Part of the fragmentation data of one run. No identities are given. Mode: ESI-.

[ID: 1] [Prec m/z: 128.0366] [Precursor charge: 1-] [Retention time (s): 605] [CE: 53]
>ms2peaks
57.8978=5.38
65.0794=6.54
91.9902=11.11
104.9824=5.54
125.1524=6.58
128.0368=100.00
$$$$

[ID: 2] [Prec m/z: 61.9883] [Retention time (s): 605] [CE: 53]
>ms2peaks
61.9883=100.00
$$$$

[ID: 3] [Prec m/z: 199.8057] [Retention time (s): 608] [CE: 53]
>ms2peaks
79.9490=10.60
91.9899=30.81
162.8403=86.72
164.8370=100.00
197.8410=14.92
199.8059=50.15
$$$$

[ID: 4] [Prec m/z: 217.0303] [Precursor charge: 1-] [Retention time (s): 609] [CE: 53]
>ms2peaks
61.2332=65.77
66.2385=76.61
89.8928=81.45
91.9904=100.00
157.7655=80.13
158.1895=76.71
$$$$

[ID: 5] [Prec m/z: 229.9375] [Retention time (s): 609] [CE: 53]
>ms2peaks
68.9958=100.00
69.9992=36.06
91.9891=19.14
91.9942=21.62
97.9324=29.42
112.9869=18.05
$$$$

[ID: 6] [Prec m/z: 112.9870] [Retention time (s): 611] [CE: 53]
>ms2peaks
68.9959=100.00
$$$$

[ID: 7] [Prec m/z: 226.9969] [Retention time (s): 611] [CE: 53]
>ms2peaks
59.0138=43.87
68.9015=32.84
71.0142=52.39
86.0567=28.52
99.0098=31.76
112.9897=100.00
211.1817=30.35
222.9405=29.83
$$$$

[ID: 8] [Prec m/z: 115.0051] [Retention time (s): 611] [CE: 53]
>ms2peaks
52.1726=30.96
53.5707=33.72
71.0139=100.00
91.2173=31.71
$$$$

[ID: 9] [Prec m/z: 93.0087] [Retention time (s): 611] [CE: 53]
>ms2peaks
64.0068=66.80
65.0146=100.00
67.0459=59.24
$$$$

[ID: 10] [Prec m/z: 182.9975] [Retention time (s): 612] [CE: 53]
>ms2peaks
68.9959=100.00
80.9656=4.60
101.0255=4.63
112.9870=24.88
$$$$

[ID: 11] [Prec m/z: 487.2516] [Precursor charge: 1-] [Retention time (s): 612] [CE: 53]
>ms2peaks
50.0354=20.81
73.0409=27.76
91.9917=45.41
124.0058=22.56
129.1050=68.41
186.1256=44.85
487.2529=100.00
$$$$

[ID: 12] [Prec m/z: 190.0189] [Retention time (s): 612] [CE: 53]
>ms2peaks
61.9885=41.85
65.9118=28.83
73.9605=32.23
91.9876=43.29
91.9929=100.00
143.8665=60.79
156.8670=31.62
$$$$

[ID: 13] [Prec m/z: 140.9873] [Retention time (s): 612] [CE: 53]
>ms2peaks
52.2954=79.00
52.7245=89.75
63.8121=78.32
75.6720=75.10
130.5910=100.00
$$$$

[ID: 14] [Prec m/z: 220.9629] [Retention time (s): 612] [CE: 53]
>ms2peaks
61.1530=17.27
68.9958=100.00
85.5771=16.33
91.9915=34.38
111.1674=15.58
128.6284=17.92
134.6184=17.59
$$$$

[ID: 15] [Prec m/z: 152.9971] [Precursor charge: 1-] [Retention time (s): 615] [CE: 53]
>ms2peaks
78.9594=100.00
91.9906=5.54
152.9972=20.00
$$$$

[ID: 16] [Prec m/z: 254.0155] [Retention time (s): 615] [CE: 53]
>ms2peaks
61.9884=100.00
91.9920=14.47
98.9931=5.57
168.8224=6.26
182.8823=6.49
$$$$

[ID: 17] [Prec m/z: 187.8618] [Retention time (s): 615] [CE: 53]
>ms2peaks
61.9884=100.00
82.0768=15.50
91.9901=24.22
99.9269=68.80
102.0678=16.49
118.0035=22.12
141.8695=73.00
159.8807=39.84
$$$$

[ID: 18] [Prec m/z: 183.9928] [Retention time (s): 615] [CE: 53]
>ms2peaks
66.9608=23.55
68.0774=24.55
68.9959=100.00
69.9993=63.77
73.0382=22.64
80.9661=25.73
91.9925=53.12
113.9906=28.20
$$$$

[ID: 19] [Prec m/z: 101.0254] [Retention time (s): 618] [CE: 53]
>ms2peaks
57.0346=31.44
84.9517=100.00
101.0258=96.15
$$$$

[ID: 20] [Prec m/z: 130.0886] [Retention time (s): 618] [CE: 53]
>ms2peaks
61.1077=8.18
66.3227=10.58
67.3806=7.32
74.6765=8.75
85.3748=8.44
87.2619=9.16
88.0410=17.96
90.2705=10.97
91.9906=19.03
103.6925=10.57
107.5561=8.60
122.6988=11.42
130.0889=100.00
$$$$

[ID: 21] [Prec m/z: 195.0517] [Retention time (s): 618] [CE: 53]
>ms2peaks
55.8998=33.33
58.7884=35.35
59.0138=100.00
61.3567=33.01
96.0305=39.04
102.8083=36.72
$$$$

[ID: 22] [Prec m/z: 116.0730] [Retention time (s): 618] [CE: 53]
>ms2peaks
74.0251=39.14
91.9895=35.89
92.9883=39.16
116.0732=100.00
$$$$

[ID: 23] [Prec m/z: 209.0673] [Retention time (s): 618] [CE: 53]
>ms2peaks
70.0167=82.57
79.7556=72.61
91.9909=100.00
127.8758=90.38
141.3249=91.26
146.5856=94.14
177.5494=92.68
$$$$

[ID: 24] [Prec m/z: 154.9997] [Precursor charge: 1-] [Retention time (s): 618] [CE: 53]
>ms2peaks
68.4825=100.00
74.4043=75.98
80.6828=84.81
89.6525=81.49
112.1445=93.16
$$$$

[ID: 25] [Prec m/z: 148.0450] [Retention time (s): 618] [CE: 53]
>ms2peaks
59.9408=79.15
63.5193=88.38
63.8938=82.03
71.5935=100.00
$$$$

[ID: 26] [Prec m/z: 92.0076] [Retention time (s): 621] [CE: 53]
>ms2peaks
62.7637=89.59
63.5868=78.85
65.5759=92.25
67.9211=92.14
79.5866=100.00
82.1933=95.50
87.5903=98.43
$$$$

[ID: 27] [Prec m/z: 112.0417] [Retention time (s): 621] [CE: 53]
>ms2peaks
58.0355=53.96
91.9899=100.00
91.9947=56.54
$$$$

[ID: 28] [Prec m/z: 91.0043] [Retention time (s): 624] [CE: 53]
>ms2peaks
52.5179=76.27
54.7177=87.60
65.4819=75.88
70.1548=79.49
83.2394=80.86
86.8690=100.00
$$$$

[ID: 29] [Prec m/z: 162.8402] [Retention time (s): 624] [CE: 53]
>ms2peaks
52.8009=2.73
52.8847=2.68
54.7434=3.20
58.4118=2.71
60.4865=2.58
60.6707=2.71
66.3965=3.26
67.5187=2.86
83.1481=3.36
91.9902=7.12
162.8404=100.00
$$$$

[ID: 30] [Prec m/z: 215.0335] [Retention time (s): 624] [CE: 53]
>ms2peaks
52.0358=73.39
70.9069=87.70
91.9934=100.00
142.0127=98.97
$$$$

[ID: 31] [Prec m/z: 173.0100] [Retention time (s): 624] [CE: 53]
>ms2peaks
64.0715=27.20
71.0141=52.49
111.9928=35.21
112.9899=71.78
116.0731=70.75
125.8643=29.71
129.1045=78.61
142.9997=37.65
154.9492=100.00
167.1666=34.20
$$$$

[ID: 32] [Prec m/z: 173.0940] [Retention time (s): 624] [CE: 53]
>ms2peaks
87.0894=41.48
105.9065=35.38
112.9897=38.72
124.9888=40.26
154.9491=100.00
173.0949=38.84
$$$$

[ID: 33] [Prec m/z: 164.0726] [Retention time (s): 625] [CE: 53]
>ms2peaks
50.8973=48.78
58.8998=57.81
86.9961=60.35
91.9895=85.74
101.8553=81.98
147.0457=100.00
$$$$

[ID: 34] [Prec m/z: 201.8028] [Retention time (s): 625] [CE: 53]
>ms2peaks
67.4941=39.75
68.6820=35.91
76.7789=45.43
88.6377=46.00
91.9931=100.00
95.0478=39.14
$$$$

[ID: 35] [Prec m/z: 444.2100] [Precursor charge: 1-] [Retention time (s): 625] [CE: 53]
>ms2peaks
84.9654=46.51
91.9933=97.17
102.8974=56.54
148.9514=49.80
247.8120=50.83
444.2115=100.00
$$$$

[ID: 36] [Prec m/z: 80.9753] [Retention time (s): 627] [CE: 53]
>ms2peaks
59.1185=100.00
61.3065=72.58
65.7285=87.06
71.8538=83.51
$$$$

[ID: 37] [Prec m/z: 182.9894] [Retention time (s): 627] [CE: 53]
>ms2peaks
68.9959=100.00
112.9870=24.61
$$$$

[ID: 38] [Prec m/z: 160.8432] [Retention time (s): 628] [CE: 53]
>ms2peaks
69.9115=4.24
71.0141=5.56
99.0472=5.47
130.1402=4.98
145.8686=4.95
160.8434=100.00
$$$$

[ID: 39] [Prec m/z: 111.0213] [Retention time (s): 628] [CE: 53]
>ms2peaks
74.9825=5.87
77.8823=6.28
91.9892=19.12
111.0214=100.00
$$$$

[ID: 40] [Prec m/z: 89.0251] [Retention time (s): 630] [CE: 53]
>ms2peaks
51.3031=1.54
67.0149=1.89
87.0092=1.97
89.0251=100.00
$$$$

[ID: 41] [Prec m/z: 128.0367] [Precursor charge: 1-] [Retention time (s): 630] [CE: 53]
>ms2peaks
58.9070=2.17
70.0874=2.46
82.0307=2.52
128.0368=100.00
$$$$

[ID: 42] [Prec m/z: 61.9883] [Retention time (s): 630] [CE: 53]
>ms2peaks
61.9883=100.00
$$$$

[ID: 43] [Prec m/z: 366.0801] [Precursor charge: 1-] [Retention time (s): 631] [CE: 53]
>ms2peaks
51.3795=81.40
59.1326=92.68
64.2857=96.78
64.9622=86.18
68.5446=91.02
89.1494=91.75
101.3807=83.11
108.6243=100.00
109.1962=98.05
$$$$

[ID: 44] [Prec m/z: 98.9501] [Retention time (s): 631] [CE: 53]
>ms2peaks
58.6733=2.94
59.4791=3.57
74.6245=3.28
76.0595=3.95
82.9547=23.39
96.7326=4.23
98.9501=100.00
$$$$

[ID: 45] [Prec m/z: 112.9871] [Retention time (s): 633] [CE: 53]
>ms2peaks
68.9958=100.00
$$$$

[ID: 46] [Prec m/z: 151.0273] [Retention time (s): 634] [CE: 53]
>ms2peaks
53.9918=30.71
59.0140=41.02
80.0965=28.22
91.9936=63.09
108.0216=79.54
139.8714=30.35
151.0274=100.00
$$$$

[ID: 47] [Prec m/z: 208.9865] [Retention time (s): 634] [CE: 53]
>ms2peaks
71.9167=71.48
91.9909=100.00
141.9133=72.85
200.8983=80.13
203.0101=73.44
$$$$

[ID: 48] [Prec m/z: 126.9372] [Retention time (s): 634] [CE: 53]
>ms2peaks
50.9892=31.79
51.5655=33.74
52.1417=32.93
53.7660=36.94
56.4206=34.89
61.8110=36.13
79.7467=43.70
82.9466=100.00
120.6597=45.73
$$$$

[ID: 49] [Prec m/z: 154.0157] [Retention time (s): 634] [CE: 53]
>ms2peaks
50.3258=50.05
72.0895=50.98
113.5070=68.21
154.0157=100.00
$$$$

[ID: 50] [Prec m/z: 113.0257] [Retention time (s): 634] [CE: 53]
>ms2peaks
68.9959=100.00
$$$$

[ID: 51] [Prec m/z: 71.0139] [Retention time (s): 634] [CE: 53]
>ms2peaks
64.0038=12.71
71.0140=100.00
$$$$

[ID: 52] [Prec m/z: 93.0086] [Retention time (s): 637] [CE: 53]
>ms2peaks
51.2038=53.03
52.5441=56.10
53.3201=47.12
65.0145=89.70
86.6015=57.81
86.7123=76.66
93.0103=100.00
$$$$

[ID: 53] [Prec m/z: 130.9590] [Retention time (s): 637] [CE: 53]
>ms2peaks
57.4232=73.49
60.7058=76.51
70.1350=71.83
81.0046=75.83
117.8326=91.85
120.4262=100.00
$$$$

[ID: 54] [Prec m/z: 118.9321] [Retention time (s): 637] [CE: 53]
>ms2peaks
52.7500=78.17
59.0137=99.37
59.8860=72.71
63.2224=66.21
91.9930=100.00
110.4977=80.47
116.2900=86.13
$$$$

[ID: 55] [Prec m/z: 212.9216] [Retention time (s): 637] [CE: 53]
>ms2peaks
50.4937=27.56
57.1098=23.72
57.2697=23.30
63.1261=30.98
74.5717=27.03
89.6121=31.59
91.9894=39.36
128.9610=100.00
133.1472=28.71
$$$$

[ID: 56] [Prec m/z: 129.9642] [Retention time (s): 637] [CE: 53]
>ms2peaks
88.0416=96.72
91.9884=90.02
91.9935=100.00
126.9655=61.93
$$$$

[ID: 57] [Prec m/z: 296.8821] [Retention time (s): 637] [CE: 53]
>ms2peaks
57.7091=55.52
57.8744=49.07
66.2359=51.86
69.6438=51.46
71.2070=55.86
91.9903=76.66
116.3543=51.90
120.7936=58.79
128.9609=100.00
292.7688=62.84
$$$$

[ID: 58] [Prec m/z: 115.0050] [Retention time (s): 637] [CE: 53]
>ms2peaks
59.0076=22.66
63.0852=24.61
71.0141=100.00
78.9725=27.76
$$$$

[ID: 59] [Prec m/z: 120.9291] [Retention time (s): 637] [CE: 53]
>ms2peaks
51.2853=69.61
56.3827=81.76
59.5436=85.57
71.6515=100.00
85.1268=91.72
91.9921=99.13
$$$$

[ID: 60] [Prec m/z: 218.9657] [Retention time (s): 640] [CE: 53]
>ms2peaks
68.9960=69.82
91.9894=100.00
91.9944=99.76
129.9855=62.74
$$$$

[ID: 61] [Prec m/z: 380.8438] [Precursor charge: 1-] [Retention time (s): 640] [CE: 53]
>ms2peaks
66.5984=13.15
67.5935=13.60
78.3790=14.50
87.2983=14.78
91.9918=29.35
93.3427=14.51
124.4455=15.17
128.9610=100.00
159.6241=14.94
177.4401=15.67
309.2003=16.98
$$$$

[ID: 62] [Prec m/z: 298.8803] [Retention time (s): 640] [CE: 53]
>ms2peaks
66.3639=23.29
84.1604=24.99
86.7115=30.22
91.9924=100.00
103.5420=24.58
134.0114=27.22
190.6731=26.54
$$$$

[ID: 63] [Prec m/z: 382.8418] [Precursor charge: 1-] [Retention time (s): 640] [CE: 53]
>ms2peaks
65.9580=42.26
87.0057=56.93
91.9912=93.51
128.9612=100.00
155.0277=51.66
$$$$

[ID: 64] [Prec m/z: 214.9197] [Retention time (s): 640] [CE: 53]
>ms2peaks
53.1401=77.00
63.6157=65.82
75.2167=100.00
80.9214=79.20
91.9909=97.90
138.3363=96.04
$$$$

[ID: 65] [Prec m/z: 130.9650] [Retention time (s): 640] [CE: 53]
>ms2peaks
51.6629=19.87
52.8639=16.97
55.4937=18.52
91.9925=100.00
93.0322=20.21
$$$$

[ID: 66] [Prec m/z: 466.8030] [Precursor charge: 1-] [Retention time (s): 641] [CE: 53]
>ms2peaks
91.9880=83.94
91.9939=100.00
135.1533=45.17
262.2123=41.85
$$$$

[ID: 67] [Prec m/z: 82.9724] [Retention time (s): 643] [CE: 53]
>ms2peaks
52.6400=81.45
53.2301=88.18
55.0369=84.86
55.9662=90.04
64.3977=90.72
66.9092=100.00
$$$$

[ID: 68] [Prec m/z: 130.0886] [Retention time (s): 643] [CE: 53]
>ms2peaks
60.6610=5.69
91.9930=26.76
112.9257=5.70
130.0887=100.00
$$$$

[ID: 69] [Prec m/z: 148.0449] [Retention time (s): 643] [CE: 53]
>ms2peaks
74.8847=62.16
91.9887=100.00
91.9934=82.08
92.9547=57.86
122.9812=91.31
$$$$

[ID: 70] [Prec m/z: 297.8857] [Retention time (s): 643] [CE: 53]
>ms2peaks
84.0544=73.63
91.9892=100.00
135.9873=75.88
210.2436=82.08
$$$$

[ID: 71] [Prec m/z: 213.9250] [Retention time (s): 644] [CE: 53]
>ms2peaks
64.1937=65.87
130.0890=100.00
142.0966=88.38
$$$$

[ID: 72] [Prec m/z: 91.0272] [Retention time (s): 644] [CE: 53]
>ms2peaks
50.7877=100.00
54.6008=94.38
73.6987=98.97
82.4333=96.39
$$$$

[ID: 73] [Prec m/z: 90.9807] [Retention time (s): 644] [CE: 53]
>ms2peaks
65.4173=86.82
67.8573=85.64
74.4813=100.00
80.2002=82.42
84.4086=81.79
85.7524=82.47
$$$$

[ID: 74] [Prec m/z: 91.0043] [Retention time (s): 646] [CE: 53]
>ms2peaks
52.8495=88.96
57.4722=97.17
63.2305=95.95
70.2953=94.68
85.1998=100.00
$$$$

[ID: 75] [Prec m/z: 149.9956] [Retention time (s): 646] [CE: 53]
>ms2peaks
56.1649=73.34
69.8896=91.11
70.9949=86.77
75.8577=87.55
85.6975=84.08
105.6404=100.00
$$$$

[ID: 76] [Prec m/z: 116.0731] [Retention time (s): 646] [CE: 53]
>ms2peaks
53.0594=15.55
65.9783=17.47
91.1037=18.04
91.9896=26.51
99.8978=20.56
116.0730=100.00
$$$$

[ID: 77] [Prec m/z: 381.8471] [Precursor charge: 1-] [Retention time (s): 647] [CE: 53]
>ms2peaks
56.3356=75.88
91.9894=100.00
158.1253=78.52
224.3941=71.44
335.9500=81.98
$$$$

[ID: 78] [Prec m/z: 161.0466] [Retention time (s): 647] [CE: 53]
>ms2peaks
131.1601=85.40
132.6483=100.00
157.8935=96.44
$$$$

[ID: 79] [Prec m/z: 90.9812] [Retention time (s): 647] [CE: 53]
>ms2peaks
50.4300=88.09
52.1751=85.64
55.2024=88.96
69.2449=100.00
74.6613=98.97
$$$$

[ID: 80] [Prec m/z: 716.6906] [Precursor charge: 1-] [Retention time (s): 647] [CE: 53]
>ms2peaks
57.0080=10.06
91.9916=100.00
128.9612=19.30
167.0667=16.63
285.1458=15.94
376.4125=15.97
408.3102=15.34
594.8462=17.68
698.3522=15.71
$$$$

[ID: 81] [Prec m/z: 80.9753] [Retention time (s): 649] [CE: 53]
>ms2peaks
59.7270=87.84
71.0994=100.00
73.7211=75.44
$$$$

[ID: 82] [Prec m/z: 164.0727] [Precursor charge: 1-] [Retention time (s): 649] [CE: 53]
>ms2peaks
72.0095=33.84
127.0309=29.83
132.8580=28.49
147.0469=100.00
164.0734=55.47
$$$$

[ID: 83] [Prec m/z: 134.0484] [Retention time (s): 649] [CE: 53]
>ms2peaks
54.9387=13.90
91.9926=14.03
92.0265=21.94
107.0375=38.84
134.0487=100.00
$$$$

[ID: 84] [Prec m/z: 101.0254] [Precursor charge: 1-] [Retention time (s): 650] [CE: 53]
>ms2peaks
50.9787=82.86
51.7781=81.49
64.0467=93.36
69.0088=87.21
72.3911=100.00
88.3629=88.04
$$$$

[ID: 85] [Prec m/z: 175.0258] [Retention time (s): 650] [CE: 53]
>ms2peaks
67.3139=37.72
87.0094=100.00
95.9652=40.99
105.5458=40.45
113.2076=46.29
151.3601=40.55
$$$$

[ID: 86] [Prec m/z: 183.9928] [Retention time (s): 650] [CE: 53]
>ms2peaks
68.9960=100.00
69.9993=54.00
73.0151=16.37
91.9896=31.45
113.9912=21.45
$$$$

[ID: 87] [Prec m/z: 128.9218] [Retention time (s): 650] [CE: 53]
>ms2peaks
56.3145=84.57
61.8148=97.56
73.9340=92.58
88.1552=86.82
93.4947=100.00
$$$$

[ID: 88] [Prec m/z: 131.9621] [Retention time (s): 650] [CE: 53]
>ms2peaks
52.6738=77.10
60.8424=75.73
61.3292=89.99
63.3082=71.39
72.7191=84.52
79.2059=86.91
80.1668=100.00
82.6080=88.87
96.7097=82.91
$$$$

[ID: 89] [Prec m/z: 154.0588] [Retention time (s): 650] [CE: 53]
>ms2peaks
66.3085=73.93
72.6126=72.61
78.2477=80.27
85.6652=76.86
91.9915=100.00
$$$$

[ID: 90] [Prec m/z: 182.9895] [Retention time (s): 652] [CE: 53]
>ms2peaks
68.9959=100.00
112.9871=25.56
$$$$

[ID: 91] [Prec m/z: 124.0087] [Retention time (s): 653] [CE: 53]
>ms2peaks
79.9578=100.00
124.0088=36.28
$$$$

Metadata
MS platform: Thermo Q Exactive Orbitrap
Run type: pooled QC
Sample: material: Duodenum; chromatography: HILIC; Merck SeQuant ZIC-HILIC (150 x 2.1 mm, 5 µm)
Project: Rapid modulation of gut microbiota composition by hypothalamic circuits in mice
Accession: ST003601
